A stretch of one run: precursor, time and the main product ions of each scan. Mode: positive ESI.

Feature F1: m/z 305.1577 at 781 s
'167.994': 10 / '303.138': 21 / '305.157': 100

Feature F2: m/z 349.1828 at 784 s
'291.157': 5 / '293.138': 5 / '347.168': 25 / '347.209': 7 / '349.183': 100

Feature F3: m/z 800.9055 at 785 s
'115.112': 55 / '173.150': 69 / '214.156': 28 / '216.923': 22 / '243.174': 31 / '744.609': 18 / '782.874': 70 / '783.211': 100 / '783.546': 56 / '783.880': 22 / '797.509': 35 / '797.639': 31 / '797.719': 27 / '797.766': 18 / '797.845': 67 / '798.187': 27

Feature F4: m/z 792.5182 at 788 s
'95.084': 3 / '97.099': 3 / '109.102': 4 / '123.115': 3 / '173.154': 5 / '184.072': 3 / '185.132': 6 / '216.924': 6 / '226.949': 3 / '265.252': 5 / '267.266': 4 / '289.237': 3 / '339.289': 5 / '341.303': 4 / '352.283': 7 / '510.258': 8 / '605.551': 100 / '606.555': 38 / '607.558': 12 / '789.433': 3 / '790.531': 3 / '792.521': 52

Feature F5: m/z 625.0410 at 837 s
'393.972': 3 / '455.988': 2 / '475.993': 3 / '477.990': 4 / '540.006': 11 / '558.017': 3 / '622.029': 100 / '623.032': 16

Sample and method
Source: Homo sapiens
Mass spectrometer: maXis
Preparation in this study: C18 reversed-phase UPLC coupled to Bruker Daltonics maXis Impact QTOF mass spectrometer.
Study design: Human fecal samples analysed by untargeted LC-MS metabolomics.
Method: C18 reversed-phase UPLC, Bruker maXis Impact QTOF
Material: feces
Study: ONR - Human- QTOF
Tags: human, fecal
Accession: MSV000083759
